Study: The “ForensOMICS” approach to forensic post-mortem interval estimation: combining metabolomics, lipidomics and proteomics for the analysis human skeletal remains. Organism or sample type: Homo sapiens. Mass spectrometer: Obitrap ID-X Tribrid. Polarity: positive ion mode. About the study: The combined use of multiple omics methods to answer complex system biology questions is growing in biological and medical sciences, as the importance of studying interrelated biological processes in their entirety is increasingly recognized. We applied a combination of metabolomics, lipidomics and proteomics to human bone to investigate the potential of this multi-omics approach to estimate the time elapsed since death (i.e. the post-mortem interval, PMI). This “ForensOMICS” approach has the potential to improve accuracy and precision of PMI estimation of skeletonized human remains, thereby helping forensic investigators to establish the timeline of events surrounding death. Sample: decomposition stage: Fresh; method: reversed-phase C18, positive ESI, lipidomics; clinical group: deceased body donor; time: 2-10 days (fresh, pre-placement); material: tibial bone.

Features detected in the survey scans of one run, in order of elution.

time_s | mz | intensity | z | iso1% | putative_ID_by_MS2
441 | 734.5693 | 9.7e7 | 1 | 45 |
441 | 798.6442 | 3.1e6 | 1 | 56 |
441 | 522.5974 | 3.4e6 | - | - | C36H76N+
442 | 756.5495 | 3.5e6 | 1 | 43 |
444 | 538.5193 | 4.1e6 | 1 | 29 |
446 | 760.5847 | 1.3e8 | 1 | 50 | C42H82NO8P [M+H]+
446 | 731.6062 | 6.2e7 | 1 | 45 | C41H84N2O6P+
446 | 753.5879 | 4.1e6 | 1 | 43 | C41H83N2NaO6P+
447 | 782.5664 | 5.8e6 | 1 | 47 |
448 | 810.6000 | 8.5e6 | 1 | 51 | C46H84NO8P [M+H]+
452 | 783.6367 | 3.2e6 | - | - | C45H87N2O6P [M+H]+
454 | 549.4159 | 6.4e6 | - | - |
454 | 757.6213 | 5.2e6 | - | - | C43H86N2O6P+
454 | 944.7531 | 4.8e6 | - | - |
454 | 700.5713 | 4.2e6 | 1 | 48 |
454 | 608.5247 | 3.7e6 | 1 | 28 |
454 | 616.4582 | 3.6e6 | - | - |
458 | 786.6001 | 2.6e7 | 1 | 52 | PC 36:2, C44H84NO8P [M+H]+
463 | 964.7794 | 7.7e6 | 1 | 63 |
463 | 939.7675 | 3.5e6 | - | - |
463 | 945.7549 | 3.2e6 | - | - |
464 | 910.7327 | 3.3e6 | - | - |
465 | 538.5193 | 4.6e7 | 1 | 37 | Cer 34:1;O2, C34H67NO3 [M+H]+
465 | 520.5089 | 3.4e7 | 1 | 35 | C34H66NO2+
465 | 560.5011 | 7.3e6 | 1 | 40 |
466 | 733.6216 | 8.5e6 | 1 | 48 | SM 36:0;O2, C41H85N2O6P [M+H]+
467 | 726.5878 | 7.6e6 | 1 | 51 |
467 | 868.7219 | 4.4e6 | 1 | 53 |
467 | 754.6168 | 3.5e6 | 1 | 41 |
467 | 608.5248 | 6.4e6 | 1 | 46 |
469 | 796.6290 | 4.3e6 | 1 | 55 |
469 | 780.6344 | 4.3e6 | 1 | 42 |
469 | 950.7977 | 3.2e6 | - | - |
470 | 752.6032 | 1.1e7 | 1 | 42 |
470 | 822.6445 | 3.4e6 | 1 | 56 |
476 | 680.4801 | 2.3e8 | 1 | 48 |
476 | 708.5115 | 1.6e8 | 1 | 49 |
476 | 685.4354 | 1.2e7 | 1 | 46 |
476 | 720.5900 | 7.1e6 | 1 | 49 | C40H83NO7P+
476 | 810.6450 | 5.9e6 | 1 | 53 |
476 | 663.4539 | 3.5e8 | 1 | 46 |
476 | 736.5428 | 5.9e6 | 1 | 46 |
476 | 634.5406 | 5.0e6 | 1 | 45 |
477 | 778.6190 | 3.2e6 | 1 | 42 |
478 | 532.4396 | 1.4e7 | 1 | 33 |
478 | 515.4131 | 1.1e7 | 1 | 38 |
478 | 1194.8847 | 5.8e6 | 1 | 93 |
479 | 746.6059 | 7.7e6 | 1 | 50 |
479 | 560.4707 | 7.0e6 | 1 | 33 |
481 | 698.5564 | 8.6e6 | 1 | 43 |
481 | 925.7091 | 4.4e6 | 1 | 54 |
481 | 836.6602 | 4.3e6 | 1 | 53 |
481 | 963.7680 | 4.0e6 | - | - |
481 | 798.6455 | 3.5e6 | 1 | 59 |
483 | 936.7486 | 8.0e6 | 1 | 57 |
484 | 724.5724 | 5.9e6 | 1 | 48 |
484 | 540.5352 | 4.1e6 | 1 | 31 |
484 | 974.8002 | 7.1e6 | 1 | 61 |
484 | 962.7646 | 6.5e6 | - | - |
484 | 990.7960 | 3.8e6 | 1 | 70 |
486 | 951.7252 | 3.7e6 | - | - |
488 | 946.7693 | 1.4e7 | 1 | 63 |
488 | 918.7382 | 8.8e6 | 1 | 59 |
488 | 892.7224 | 4.6e6 | 1 | 66 |
488 | 658.5103 | 3.8e6 | - | - |
488 | 792.6345 | 3.5e6 | 1 | 64 |
489 | 738.6238 | 4.6e6 | - | - |
489 | 913.7521 | 3.3e6 | - | - |
490 | 972.7848 | 4.4e6 | - | - |
492 | 710.5931 | 5.4e6 | 1 | 44 |
492 | 762.6006 | 1.8e7 | 1 | 54 | PC 34:0, C42H84NO8P [M+H]+
493 | 550.6287 | 2.2e7 | 1 | 40 |
493 | 736.6089 | 6.2e6 | 1 | 47 | C44H82NO7+
493 | 912.7480 | 5.7e6 | - | - |
493 | 768.6342 | 5.5e6 | 1 | 38 |
493 | 764.6398 | 3.8e6 | 1 | 63 |
493 | 796.6645 | 3.6e6 | 1 | 42 |
493 | 726.5874 | 3.6e6 | 1 | 47 |
494 | 752.6027 | 3.8e6 | - | - |
496 | 794.6495 | 4.6e6 | - | - |
496 | 788.6161 | 3.5e7 | 1 | 49 | C44H86NO8P [M+H]+
496 | 792.6342 | 5.3e6 | 1 | 44 |
496 | 822.6804 | 3.3e6 | - | - |
496 | 782.6152 | 3.3e6 | 1 | 44 |
497 | 759.6372 | 2.6e7 | 1 | 49 | SM 38:1;O2, C43H87N2O6P [M+H]+
497 | 820.6648 | 4.9e6 | 1 | 55 |
500 | 818.6496 | 5.2e6 | 1 | 54 |
500 | 846.6807 | 4.2e6 | 1 | 62 |
500 | 811.6682 | 6.1e7 | 1 | 50 | SM 42:3;O2, C47H91N2O6P [M+H]+
500 | 944.7535 | 7.5e6 | 1 | 67 |
500 | 728.6025 | 6.9e6 | 1 | 48 |
500 | 798.6441 | 3.6e6 | 1 | 51 |
500 | 973.7879 | 3.2e6 | - | - |
502 | 740.6035 | 8.4e6 | 1 | 49 |
502 | 785.6528 | 2.4e7 | 1 | 49 | C45H90N2O6P+
502 | 938.7638 | 1.3e7 | 1 | 63 |
502 | 968.7380 | 3.2e6 | - | - |
503 | 824.6603 | 1.2e7 | 1 | 48 |
503 | 837.6637 | 4.6e6 | - | - |
503 | 969.7376 | 4.5e6 | - | - |
504 | 992.8111 | 4.3e6 | 1 | 68 |
504 | 943.7209 | 3.9e6 | - | - |
505 | 964.7800 | 1.3e7 | 1 | 62 |
505 | 766.6190 | 9.2e6 | 1 | 55 |
505 | 836.6603 | 8.1e6 | - | - |
505 | 738.6241 | 3.8e6 | 1 | 52 |
505 | 848.6958 | 3.3e6 | 1 | 55 |
505 | 894.7376 | 8.3e6 | - | - |
505 | 850.6754 | 5.5e6 | - | - |
505 | 584.5250 | 5.0e6 | 1 | 43 | DG 32:1, C35H66O5 [M+NH4]+
505 | 928.7599 | 3.7e6 | 1 | 70 |
506 | 575.5033 | 6.4e6 | 1 | 42 |
506 | 862.6756 | 4.4e6 | 1 | 64 |
509 | 610.5404 | 2.3e7 | 1 | 39 |
509 | 728.6029 | 8.8e6 | 1 | 46 |
509 | 615.4948 | 4.6e6 | 1 | 44 |
509 | 742.6190 | 3.6e6 | 1 | 61 |
509 | 977.8195 | 3.1e6 | - | - |
511 | 726.6243 | 8.9e6 | 1 | 49 |
511 | 754.6191 | 4.5e7 | 1 | 50 |
511 | 824.6603 | 9.3e6 | 1 | 58 |
511 | 853.7277 | 6.3e6 | - | - |
511 | 759.5744 | 5.3e6 | 1 | 53 |
511 | 768.6333 | 4.5e6 | 1 | 48 |
512 | 782.6466 | 1.4e7 | 1 | 44 |
512 | 752.6396 | 1.1e7 | - | - |
512 | 792.6342 | 4.1e6 | 1 | 50 |
514 | 780.6346 | 5.2e7 | 1 | 51 |
514 | 808.6651 | 1.2e7 | 1 | 54 | HexCer 42:3;O2, C48H89NO8 [M+H]+
514 | 785.5899 | 5.6e6 | 1 | 48 |
514 | 753.6430 | 4.5e6 | - | - |
514 | 854.7305 | 3.8e6 | - | - |
515 | 636.5562 | 4.0e7 | 1 | 39 | DG 36:3, C39H70O5 [M+NH4]+
515 | 921.7573 | 1.0e7 | - | - |
515 | 566.5506 | 6.7e6 | 1 | 37 | Cer 36:1;O2, C36H71NO3 [M+H]+
515 | 601.5192 | 6.5e6 | 1 | 29 |
515 | 826.6758 | 5.6e6 | 1 | 54 |
515 | 548.5403 | 3.7e6 | 1 | 39 |
516 | 927.7250 | 6.1e6 | - | - |
516 | 641.5116 | 3.7e6 | 1 | 40 |
517 | 799.6688 | 9.6e6 | 1 | 50 | C46H92N2O6P+
518 | 870.7345 | 3.7e6 | 1 | 63 |
519 | 866.7052 | 5.2e6 | - | - |
520 | 896.7532 | 2.1e7 | 1 | 56 |
520 | 806.6499 | 1.6e7 | 1 | 53 | C48H88NO8+
520 | 838.6758 | 1.5e7 | 1 | 55 |
520 | 864.6913 | 9.0e6 | - | - |
520 | 773.6529 | 6.4e6 | 1 | 46 |
520 | 869.7230 | 3.8e6 | - | - |
520 | 953.7413 | 3.5e6 | - | - |
520 | 901.7103 | 4.6e6 | 1 | 30 |
520 | 834.6810 | 4.2e6 | 1 | 58 |
521 | 920.7535 | 1.7e7 | - | - |
521 | 940.7790 | 1.1e7 | 1 | 55 |
521 | 895.7407 | 5.9e6 | - | - |
521 | 968.8088 | 5.0e6 | 1 | 59 |
521 | 865.6945 | 4.2e6 | - | - |
521 | 910.7284 | 3.5e6 | - | - |
522 | 922.7688 | 2.8e7 | 1 | 60 |
522 | 967.7989 | 4.4e6 | - | - |
522 | 928.7283 | 3.3e6 | 1 | 64 |
523 | 724.6086 | 3.4e6 | 1 | 56 |
525 | 726.5876 | 1.7e7 | 1 | 47 | C42H80NO8+
525 | 937.7491 | 3.9e6 | - | - |
526 | 796.6652 | 1.3e7 | 1 | 47 |
526 | 750.6240 | 4.7e6 | 1 | 51 |
527 | 752.6029 | 8.8e6 | 1 | 46 |
528 | 754.6182 | 1.3e7 | 1 | 49 |
529 | 820.6654 | 1.3e7 | 1 | 57 |
530 | 855.7425 | 3.1e6 | 1 | 59 |
531 | 846.6810 | 6.6e6 | 1 | 59 |
531 | 712.6086 | 4.7e6 | 1 | 53 |
532 | 565.5666 | 4.1e6 | 1 | 44 | C36H73N2O2+
533 | 738.6244 | 2.7e7 | 1 | 50 |
533 | 766.6537 | 1.6e7 | 1 | 47 |
533 | 958.8051 | 3.2e6 | 1 | 63 |
535 | 764.6396 | 2.5e7 | 1 | 52 |
535 | 792.6702 | 1.2e7 | 1 | 52 |
535 | 740.6364 | 5.4e6 | 1 | 39 |
535 | 851.7148 | 4.9e6 | - | - |
536 | 822.6801 | 1.0e7 | 1 | 55 |
538 | 813.6838 | 1.4e8 | 1 | 54 | C47H94N2O6P+
538 | 848.6959 | 1.3e7 | 1 | 55 | C51H94NO8+
538 | 820.6653 | 1.0e7 | 1 | 53 |
538 | 850.7108 | 9.9e6 | - | - |
538 | 835.6662 | 6.5e6 | 1 | 47 |
539 | 846.6807 | 6.2e6 | 1 | 65 |
540 | 874.7120 | 6.5e6 | - | - |
541 | 787.6684 | 7.9e7 | 1 | 51 |
541 | 809.6517 | 4.4e6 | 1 | 44 |
541 | 818.6863 | 4.2e6 | 1 | 58 |
541 | 770.6488 | 9.4e6 | 1 | 59 |
541 | 903.7453 | 4.9e6 | - | - |
541 | 728.6399 | 3.4e6 | 1 | 42 |
542 | 756.6344 | 1.6e7 | 1 | 50 |
542 | 790.6553 | 8.6e6 | 1 | 59 |
543 | 768.6347 | 1.5e7 | 1 | 51 |
543 | 876.7269 | 1.0e7 | 1 | 57 |
543 | 740.6395 | 5.1e6 | 1 | 51 |
544 | 794.6499 | 1.4e7 | 1 | 52 | C47H84O8 [M+NH4]+
545 | 875.7149 | 4.1e6 | - | - |
547 | 898.7678 | 8.8e6 | 1 | 55 |
547 | 902.7429 | 8.3e6 | - | - |
547 | 577.5189 | 6.9e6 | 1 | 39 |
548 | 924.7847 | 5.5e7 | 1 | 58 |
549 | 929.7416 | 1.4e7 | 1 | 40 |
549 | 738.6245 | 7.9e6 | 1 | 46 |
549 | 617.5114 | 5.0e6 | 1 | 29 |
549 | 614.4836 | 4.5e6 | - | - |
549 | 512.4159 | 3.2e6 | - | - |
549 | 612.5560 | 1.8e7 | 1 | 37 | DG 34:1, C37H70O5 [M+NH4]+
550 | 603.5347 | 1.1e7 | 1 | 46 | C39H71O4+
550 | 897.7560 | 4.2e6 | - | - |
550 | 918.7381 | 8.4e6 | 1 | 67 |
550 | 941.7832 | 5.6e6 | 1 | 34 |
550 | 798.6797 | 4.1e6 | - | - |
551 | 782.6502 | 1.1e8 | 1 | 50 |
551 | 638.5718 | 5.6e7 | 1 | 41 | DG 36:2, C39H72O5 [M+NH4]+
551 | 754.6552 | 2.5e7 | 1 | 49 | C45H88NO7+
551 | 923.7730 | 1.4e7 | - | - |
551 | 787.6055 | 9.8e6 | 1 | 60 |
551 | 955.7570 | 8.4e6 | 1 | 68 |
551 | 643.5272 | 6.3e6 | 1 | 41 |
551 | 944.7536 | 6.1e6 | - | - |
551 | 900.7277 | 4.1e6 | 1 | 58 |
551 | 814.5757 | 3.5e6 | - | - |
551 | 780.6709 | 1.8e7 | 1 | 47 | C47H90NO7+
551 | 840.6911 | 3.9e6 | 1 | 53 |
552 | 808.6658 | 7.4e7 | 1 | 53 |
552 | 813.6208 | 7.0e6 | 1 | 55 |
553 | 836.6961 | 1.1e7 | 1 | 55 |
555 | 922.7691 | 2.3e7 | - | - |
555 | 948.7847 | 2.0e7 | 1 | 62 |
555 | 940.7786 | 1.0e7 | - | - |
555 | 868.7221 | 6.2e6 | 1 | 65 |
555 | 976.8156 | 5.4e6 | - | - |
555 | 1124.8231 | 5.3e6 | 1 | 60 |
555 | 992.7444 | 5.0e6 | - | - |
555 | 1168.8491 | 5.0e6 | 1 | 69 |
555 | 1080.7970 | 4.7e6 | 1 | 51 |
555 | 1036.7709 | 4.7e6 | 1 | 65 |
555 | 954.7529 | 3.1e6 | - | - |
555 | 1096.7921 | 3.1e6 | - | - |
555 | 966.7946 | 8.9e6 | 1 | 58 |
555 | 896.7524 | 6.7e6 | - | - |
555 | 939.7669 | 6.1e6 | - | - |
555 | 804.6708 | 6.0e6 | 1 | 57 |
555 | 776.6398 | 4.5e6 | 1 | 50 |
555 | 789.6838 | 4.5e6 | 1 | 46 | SM 40:0;O2, C45H93N2O6P [M+H]+
555 | 972.7841 | 3.2e6 | - | - |
557 | 753.6430 | 4.1e6 | - | - |
557 | 830.6867 | 3.5e6 | 1 | 67 |
558 | 950.8004 | 4.2e7 | 1 | 63 |
558 | 938.7629 | 9.8e6 | - | - |
558 | 964.7794 | 7.1e6 | 1 | 57 |
558 | 978.8311 | 6.2e6 | 1 | 60 |
560 | 801.6841 | 2.1e7 | 1 | 47 |
560 | 646.6135 | 8.4e6 | 1 | 52 | Cer 42:3;O2, C42H79NO3 [M+H]+
561 | 825.7001 | 6.4e6 | - | - |
562 | 752.6397 | 8.3e6 | - | - |
563 | 824.6966 | 1.2e7 | - | - |
563 | 620.5976 | 3.9e6 | 1 | 45 |
563 | 778.6553 | 8.3e6 | 1 | 55 |
566 | 768.6641 | 1.1e7 | 1 | 30 |
566 | 740.6399 | 8.6e6 | 1 | 46 |
566 | 771.6106 | 6.5e6 | 1 | 71 |
566 | 806.6860 | 6.0e6 | 1 | 58 |
566 | 954.7945 | 3.3e6 | 1 | 55 |
566 | 702.5362 | 3.2e6 | - | - |
567 | 766.6553 | 6.3e7 | 1 | 54 |
567 | 794.6849 | 2.9e7 | 1 | 51 |
567 | 980.8119 | 4.1e6 | 1 | 63 |
568 | 792.6708 | 4.1e7 | 1 | 54 | C48H90NO7+
568 | 878.7419 | 2.7e7 | 1 | 57 |
568 | 850.7121 | 2.3e7 | 1 | 60 |
568 | 820.7016 | 1.9e7 | 1 | 53 |
568 | 818.6864 | 8.1e6 | 1 | 54 |
568 | 846.7178 | 4.4e6 | 1 | 60 |
568 | 854.7400 | 3.6e6 | - | - |
568 | 808.7016 | 8.9e6 | 1 | 58 |
568 | 883.6980 | 4.2e6 | 1 | 56 |
569 | 797.6259 | 3.7e6 | 1 | 55 |
572 | 834.7168 | 1.4e7 | 1 | 60 |
572 | 876.7276 | 2.7e7 | 1 | 57 | C53H98NO8+
572 | 938.8013 | 7.4e6 | 1 | 57 |
575 | 904.7580 | 3.3e7 | 1 | 56 |
579 | 815.6992 | 8.9e7 | 1 | 54 | SM 42:1;O2, C47H95N2O6P [M+H]+
579 | 902.7431 | 2.5e7 | 1 | 62 | C55H96O8 [M+NH4]+
579 | 964.8168 | 8.0e6 | 1 | 70 |
579 | 784.6653 | 7.0e6 | 1 | 52 |
579 | 837.6812 | 4.5e6 | 1 | 40 |
579 | 930.7735 | 1.8e7 | 1 | 62 |
579 | 928.7587 | 8.6e6 | 1 | 64 |
579 | 909.7136 | 5.2e6 | 1 | 67 |
579 | 936.7449 | 3.4e6 | - | - |
580 | 810.6811 | 1.1e7 | 1 | 51 |
582 | 952.8152 | 7.6e6 | 1 | 60 |
583 | 860.7322 | 1.2e7 | 1 | 54 |
583 | 956.7900 | 3.7e6 | 1 | 60 |
586 | 826.7117 | 7.0e6 | - | - |
586 | 938.7587 | 3.7e6 | 1 | 78 |
588 | 640.5876 | 5.8e6 | 1 | 41 | DG 36:1, C39H74O5 [M+NH4]+
589 | 832.7019 | 8.9e6 | 1 | 64 |
591 | 982.8266 | 8.4e6 | 1 | 62 |
591 | 886.7479 | 8.2e6 | 1 | 61 | C55H96O7 [M+NH4]+
591 | 858.7174 | 7.0e6 | 1 | 72 |
591 | 698.6081 | 5.0e6 | 1 | 57 | C45H80NO4+
591 | 726.6393 | 4.2e6 | 1 | 56 |
591 | 857.6831 | 3.7e6 | - | - |
591 | 841.6896 | 3.3e6 | - | - |
592 | 656.5823 | 5.2e6 | 1 | 46 | TG 36:0, C39H74O6 [M+NH4]+
592 | 1010.8554 | 3.4e6 | 1 | 56 |
593 | 852.7275 | 3.4e7 | 1 | 56 |
593 | 648.6287 | 2.9e7 | 1 | 48 | Cer 42:2;O2, C42H81NO3 [M+H]+
593 | 630.6181 | 9.5e6 | 1 | 45 | C42H80NO2+
593 | 670.6107 | 3.7e6 | 1 | 39 |
595 | 810.7167 | 4.1e6 | 1 | 64 |
595 | 606.6175 | 4.0e6 | 1 | 48 | C40H80NO2+
595 | 1009.8457 | 3.8e6 | - | - |
595 | 622.6130 | 1.5e7 | 1 | 43 | Cer 40:1;O2, C40H79NO3 [M+H]+
595 | 604.6027 | 6.7e6 | 1 | 37 | C40H78NO2+
595 | 883.6985 | 6.3e6 | 1 | 47 |
598 | 878.7432 | 7.3e7 | 1 | 57 |
598 | 836.7321 | 2.2e7 | - | - |
598 | 1008.8423 | 5.0e6 | - | - |
598 | 801.6960 | 3.4e6 | - | - |
600 | 904.7589 | 8.2e7 | 1 | 63 |
600 | 794.6863 | 5.2e6 | 1 | 50 |
600 | 708.6135 | 3.2e6 | 1 | 49 |
601 | 837.7358 | 1.2e7 | - | - |
601 | 909.7139 | 7.5e6 | 1 | 61 |
603 | 862.7478 | 4.2e7 | 1 | 58 |
603 | 827.7120 | 7.9e6 | 1 | 57 | C53H94O6 [M+H]+
603 | 867.7032 | 3.3e6 | 1 | 62 |
603 | 971.7874 | 3.8e6 | - | - |
604 | 930.7745 | 4.3e7 | 1 | 63 | C57H104NO8+
604 | 966.8321 | 2.1e7 | 1 | 63 |
604 | 992.8476 | 1.3e7 | 1 | 65 |
604 | 958.8057 | 8.9e6 | 1 | 65 |
604 | 912.7328 | 3.8e6 | - | - |
605 | 932.7888 | 5.3e7 | 1 | 54 | C57H106NO8+
605 | 834.7175 | 1.3e7 | 1 | 58 |
605 | 808.7020 | 4.7e6 | 1 | 58 |
607 | 937.7446 | 5.4e6 | - | - |
607 | 935.7292 | 3.1e6 | - | - |
608 | 960.8201 | 1.0e7 | 1 | 62 |
609 | 843.7065 | 9.6e6 | 1 | 54 |
612 | 892.7590 | 4.3e6 | - | - |
612 | 888.7638 | 4.9e7 | 1 | 62 |
612 | 914.7791 | 2.2e7 | 1 | 65 | C57H100O7 [M+NH4]+
612 | 869.7211 | 1.0e7 | 1 | 50 |
612 | 942.8099 | 5.0e6 | 1 | 62 |
613 | 636.6290 | 6.4e6 | 1 | 45 | Cer 41:1;O2, C41H81NO3 [M+H]+
613 | 893.7184 | 3.5e6 | 1 | 67 |
616 | 876.7639 | 3.9e6 | 1 | 60 |
617 | 854.7422 | 1.5e7 | - | - |
619 | 860.7330 | 2.2e7 | 1 | 62 |
620 | 880.7590 | 9.0e7 | - | - |
620 | 882.7669 | 1.9e7 | 1 | 27 |
620 | 885.7144 | 7.4e6 | - | - |
622 | 908.7845 | 5.4e7 | - | - |
622 | 881.7622 | 5.4e7 | - | - |
622 | 886.7484 | 2.8e7 | 1 | 60 | C55H100NO7+
622 | 910.7983 | 7.7e6 | - | - |
624 | 911.7298 | 1.3e7 | 1 | 43 |
624 | 912.7670 | 5.5e6 | - | - |
624 | 913.7666 | 5.1e6 | - | - |
626 | 906.7745 | 1.8e8 | 1 | 63 | C55H104NO8+
626 | 838.7479 | 1.0e7 | 1 | 58 |
626 | 684.6134 | 7.9e6 | 1 | 50 | TG 38:0, C41H78O6 [M+NH4]+
626 | 937.7453 | 7.5e6 | 1 | 63 |
626 | 992.7446 | 4.1e6 | 1 | 60 |
626 | 948.7179 | 3.7e6 | - | - |
627 | 932.7900 | 1.0e8 | 1 | 63 |
627 | 864.7635 | 6.4e7 | 1 | 56 |
627 | 960.8214 | 1.7e7 | 1 | 58 |
627 | 710.6295 | 8.8e6 | 1 | 55 |
627 | 829.7275 | 8.5e6 | 1 | 67 | C53H96O6 [M+H]+
629 | 699.5956 | 6.1e6 | 1 | 50 |
629 | 650.6446 | 2.3e7 | 1 | 54 | Cer 42:1;O2, C42H83NO3 [M+H]+
629 | 855.7429 | 1.7e7 | - | - |
629 | 632.6339 | 7.4e6 | 1 | 50 | C42H82NO2+
629 | 840.7277 | 4.3e6 | - | - |
631 | 856.7462 | 9.7e6 | - | - |
631 | 890.7793 | 9.6e7 | 1 | 61 |
631 | 895.7343 | 8.0e6 | - | - |
632 | 367.3365 | 3.9e6 | 1 | 34 |
632 | 369.3522 | 3.3e6 | 1 | 32 | C27H45+
633 | 863.7518 | 2.2e7 | - | - |
633 | 736.6448 | 1.2e7 | 1 | 54 |
633 | 845.7221 | 3.9e6 | 1 | 57 |
634 | 894.7759 | 3.8e6 | - | - |
635 | 916.7947 | 6.3e7 | 1 | 59 | C57H106NO7+
635 | 862.7484 | 3.8e7 | - | - | C53H100NO7+
635 | 762.6601 | 6.5e6 | 1 | 50 | TG 44:3, C47H84O6 [M+NH4]+
635 | 896.7383 | 4.9e6 | - | - |
635 | 867.7034 | 3.3e6 | 1 | 66 |
635 | 873.7447 | 3.2e6 | 1 | 57 |
635 | 871.7376 | 1.7e7 | - | - |
635 | 836.7328 | 1.7e7 | 1 | 63 |
